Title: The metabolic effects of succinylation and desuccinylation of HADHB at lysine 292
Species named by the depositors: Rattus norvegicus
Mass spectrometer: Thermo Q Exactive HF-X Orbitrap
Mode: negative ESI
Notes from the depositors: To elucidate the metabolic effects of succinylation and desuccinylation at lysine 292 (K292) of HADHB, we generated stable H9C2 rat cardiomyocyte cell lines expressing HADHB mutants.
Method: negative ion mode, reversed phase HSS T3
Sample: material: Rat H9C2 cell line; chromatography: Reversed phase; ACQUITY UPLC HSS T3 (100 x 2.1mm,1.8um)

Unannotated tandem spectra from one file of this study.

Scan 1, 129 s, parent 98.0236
above 20% of base peak: 78.9577

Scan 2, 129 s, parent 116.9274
above 20% of base peak: 116.9270
below 20%: 59.0128; 99.9248; 100.9252

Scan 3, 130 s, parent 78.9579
above 20% of base peak: 78.9577

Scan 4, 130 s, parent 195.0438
above 20% of base peak: 78.9578; 89.0204; 96.9682; 113.0197; 114.0261
below 20%: 87.0406; 88.0138; 88.0474; 89.0538; 90.0264; 112.0139; 160.8416; 176.9352; 195.0435

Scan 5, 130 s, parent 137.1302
above 20% of base peak: 137.1303
below 20%: 78.9578; 91.1245; 93.0338; 93.0821; 94.0291; 94.0359; 99.9249; 108.0208; 109.0279

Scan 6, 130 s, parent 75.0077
above 20% of base peak: 75.0075
below 20%: 57.9924; 72.9918

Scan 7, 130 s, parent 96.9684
above 20% of base peak: 78.9577
below 20%: 96.9681

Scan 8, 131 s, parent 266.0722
above 20% of base peak: 208.1135
below 20%: 72.0082; 73.0399; 75.0297; 120.0742; 121.0807; 134.0456; 146.0903; 164.1227; 209.1166; 230.0938; 266.0698

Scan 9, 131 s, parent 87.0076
above 20% of base peak: 87.0074
below 20%: 59.0127

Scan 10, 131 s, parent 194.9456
above 20% of base peak: 78.9577; 89.0203; 96.9681; 113.0195; 114.0259
below 20%: 87.0405; 88.0137; 88.0474; 89.0538; 90.0264; 112.0138; 160.8413; 176.9351

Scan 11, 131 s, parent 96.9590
above 20% of base peak: 78.9577; 96.9589

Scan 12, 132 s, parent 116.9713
above 20% of base peak: 99.9248
below 20%: 100.9253

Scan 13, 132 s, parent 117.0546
above 20% of base peak: 99.9249
below 20%: 100.9253; 117.0549

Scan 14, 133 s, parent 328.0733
above 20% of base peak: 78.9578; 96.9682
below 20%: 208.1139

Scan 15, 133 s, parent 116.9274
above 20% of base peak: 116.9269
below 20%: 71.0492; 99.9247; 100.9253

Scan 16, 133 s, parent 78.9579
above 20% of base peak: 78.9577

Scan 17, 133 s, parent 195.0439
above 20% of base peak: 78.9578; 89.0204; 96.9682; 113.0197; 114.0261
below 20%: 87.0406; 88.0137; 88.0474; 89.0539; 90.0263; 112.0139; 160.8415; 176.9351; 195.0434

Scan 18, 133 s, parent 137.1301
above 20% of base peak: 93.0338; 137.1303
below 20%: 78.9578; 91.1245; 93.0820; 94.0281; 94.0359; 99.9247; 108.0207; 109.0280; 110.0234

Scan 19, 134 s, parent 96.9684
above 20% of base peak: 78.9577
below 20%: 96.9681

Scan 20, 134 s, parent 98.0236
above 20% of base peak: 78.9577

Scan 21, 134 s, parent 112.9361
above 20% of base peak: 68.9945; 112.9357
below 20%: 57.0336; 69.0331; 79.9561; 85.0285

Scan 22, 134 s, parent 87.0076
above 20% of base peak: 87.0074
below 20%: 53.9844; 59.0127; 72.9918; 74.0481; 77.0178

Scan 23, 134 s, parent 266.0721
above 20% of base peak: 208.1140
below 20%: 72.0081; 75.0302; 120.0742; 121.0806; 134.0456; 146.0903; 164.1229; 209.1170; 230.0944; 266.0715

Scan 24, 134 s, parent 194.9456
above 20% of base peak: 78.9577; 89.0203; 96.9681; 113.0196; 114.0260
below 20%: 87.0405; 88.0137; 88.0474; 89.0538; 90.0264; 112.0138; 176.9352

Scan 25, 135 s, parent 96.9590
above 20% of base peak: 78.9577; 96.9589

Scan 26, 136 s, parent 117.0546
above 20% of base peak: 99.9247
below 20%: 71.0492; 100.9253; 117.0545

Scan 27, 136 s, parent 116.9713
above 20% of base peak: 99.9247
below 20%: 71.0492; 100.9253

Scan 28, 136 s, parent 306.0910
above 20% of base peak: 78.9577; 96.9681
below 20%: 74.0235; 128.0345; 143.0450; 225.0628

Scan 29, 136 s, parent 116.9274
above 20% of base peak: 116.9269
below 20%: 71.0491; 99.9247; 100.9252

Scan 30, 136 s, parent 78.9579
above 20% of base peak: 78.9577

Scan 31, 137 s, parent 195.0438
above 20% of base peak: 78.9577; 89.0203; 96.9681; 112.0137; 113.0195; 114.0259
below 20%: 87.0405; 88.0137; 88.0474; 89.0538; 90.0263; 176.9349; 195.0432

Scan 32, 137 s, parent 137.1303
above 20% of base peak: 93.0338; 137.1303
below 20%: 78.9578; 93.0819; 94.0291; 94.0369; 99.9249; 108.0208; 109.0278; 110.0234

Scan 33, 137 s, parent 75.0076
above 20% of base peak: 75.0075
below 20%: 57.9925; 72.9918

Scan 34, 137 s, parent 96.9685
above 20% of base peak: 78.9577; 96.9681

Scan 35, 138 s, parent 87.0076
above 20% of base peak: 87.0074
below 20%: 55.0180; 59.0127; 72.9918

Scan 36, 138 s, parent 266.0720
above 20% of base peak: 208.1140
below 20%: 72.0079; 75.0300; 120.0741; 121.0804; 134.0455; 146.0902; 164.1228; 209.1170; 230.0945; 266.0716

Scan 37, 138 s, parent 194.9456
above 20% of base peak: 78.9577; 89.0203; 96.9681; 113.0195; 114.0259
below 20%: 87.0405; 88.0136; 88.0473; 89.0537; 90.0262; 112.0137; 160.8411; 176.9347

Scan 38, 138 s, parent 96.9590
above 20% of base peak: 78.9577; 96.9589

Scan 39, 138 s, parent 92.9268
above 20% of base peak: 92.9269
below 20%: 59.0126; 65.0134; 65.9975; 66.0337

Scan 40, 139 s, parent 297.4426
above 20% of base peak: 78.9577; 96.9681
below 20%: 59.0127; 111.0188; 230.8566; 237.0911; 247.8576; 272.8665; 292.8111

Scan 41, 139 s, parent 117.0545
above 20% of base peak: 99.9249
below 20%: 71.0493; 100.9252; 117.0549

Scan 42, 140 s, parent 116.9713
above 20% of base peak: 99.9249
below 20%: 71.0493; 100.9243

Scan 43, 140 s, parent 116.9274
above 20% of base peak: 116.9269
below 20%: 71.0492; 99.9247; 100.9255

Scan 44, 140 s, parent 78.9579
above 20% of base peak: 78.9577

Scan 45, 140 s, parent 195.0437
above 20% of base peak: 78.9577; 89.0203; 96.9681; 113.0196; 114.0259
below 20%: 87.0406; 88.0137; 88.0474; 89.0538; 90.0263; 112.0138; 160.8414; 176.9349; 195.0433

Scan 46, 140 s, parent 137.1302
above 20% of base peak: 93.0338; 137.1302
below 20%: 78.9578; 91.1245; 94.0291; 94.0369; 99.9249; 108.0208; 109.0280; 110.0234

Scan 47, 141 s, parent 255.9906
above 20% of base peak: 181.0060; 198.0306
below 20%: 72.0078; 78.9578; 116.9273; 125.0145; 137.0149; 162.0548; 199.0340; 255.9909

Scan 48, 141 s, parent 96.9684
above 20% of base peak: 78.9577; 96.9681

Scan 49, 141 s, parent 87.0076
above 20% of base peak: 87.0074
below 20%: 56.9938; 59.0127

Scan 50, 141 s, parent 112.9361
above 20% of base peak: 68.9944; 112.9357
below 20%: 57.0335; 79.9561; 85.0284

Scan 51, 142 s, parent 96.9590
above 20% of base peak: 78.9577; 96.9589

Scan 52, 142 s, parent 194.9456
above 20% of base peak: 78.9577; 89.0203; 96.9681; 113.0195; 114.0259
below 20%: 87.0406; 88.0137; 88.0473; 89.0537; 90.0262; 112.0137; 160.8414; 176.9350

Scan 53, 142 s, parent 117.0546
above 20% of base peak: 99.9247
below 20%: 71.0492; 100.9251; 117.0546

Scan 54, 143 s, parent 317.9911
above 20% of base peak: 78.9577; 96.9681
below 20%: 96.9589; 181.0058; 198.0332

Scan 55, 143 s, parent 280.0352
above 20% of base peak: 72.0077; 181.0061; 198.0307
below 20%: 59.0127; 78.9578; 96.9682; 125.0145; 137.0149; 162.0550; 199.0339

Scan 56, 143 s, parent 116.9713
above 20% of base peak: 99.9248
below 20%: 71.0492; 100.9254

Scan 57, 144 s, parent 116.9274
above 20% of base peak: 116.9269
below 20%: 71.0491; 99.9247; 100.9252

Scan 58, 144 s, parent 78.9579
above 20% of base peak: 78.9577

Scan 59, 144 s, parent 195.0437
above 20% of base peak: 78.9576; 89.0202; 96.9680; 113.0207; 114.0259
below 20%: 87.0413; 88.0136; 88.0473; 89.0537; 90.0262; 112.0137; 160.8413; 176.9346; 195.0458

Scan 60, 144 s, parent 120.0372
above 20% of base peak: 59.0127; 61.9871
below 20%: 60.0162; 79.9560; 93.0339

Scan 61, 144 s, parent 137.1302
above 20% of base peak: 93.0338; 137.1303
below 20%: 78.9578; 94.0291; 94.0359; 99.9250; 108.0208; 109.0285

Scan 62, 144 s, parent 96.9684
above 20% of base peak: 78.9577
below 20%: 96.9681

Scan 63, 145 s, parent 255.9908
above 20% of base peak: 181.0061; 198.0307
below 20%: 72.0078; 78.9578; 92.9270; 116.9274; 125.0146; 137.0149; 162.0551; 199.0342; 219.8460; 255.9912

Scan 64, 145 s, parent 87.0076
above 20% of base peak: 87.0074
below 20%: 59.0127; 75.9345

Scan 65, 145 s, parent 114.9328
above 20% of base peak: 114.9331
below 20%: 59.0127; 66.0337; 71.0132; 71.0491; 72.0444; 73.0393; 74.0235; 97.0287; 97.9306; 99.9237

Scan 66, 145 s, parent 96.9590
above 20% of base peak: 78.9577; 96.9589

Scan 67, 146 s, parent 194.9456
above 20% of base peak: 78.9577; 89.0204; 96.9682; 113.0197; 114.0261
below 20%: 87.0407; 88.0137; 88.0474; 89.0539; 112.0139; 160.8416; 176.9352

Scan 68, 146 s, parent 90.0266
above 20% of base peak: 71.0125; 90.0269
below 20%: 59.0128; 72.9917; 87.0074

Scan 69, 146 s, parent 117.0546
above 20% of base peak: 99.9249
below 20%: 71.0492; 100.9253; 117.0547

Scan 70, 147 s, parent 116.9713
above 20% of base peak: 99.9248
below 20%: 71.0492; 100.9253

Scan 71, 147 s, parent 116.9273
above 20% of base peak: 116.9269
below 20%: 71.0492; 99.9247; 100.9252

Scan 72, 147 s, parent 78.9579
above 20% of base peak: 78.9577

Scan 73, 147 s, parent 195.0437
above 20% of base peak: 78.9576; 89.0203; 96.9681; 113.0195; 114.0259; 160.8413
below 20%: 87.0404; 88.0136; 88.0473; 89.0537; 90.0262; 112.0137; 176.9350; 195.0430

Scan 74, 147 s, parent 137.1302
above 20% of base peak: 93.0338; 137.1303
below 20%: 78.9578; 94.0291; 94.0369; 99.9248; 108.0206; 109.0281; 110.0234
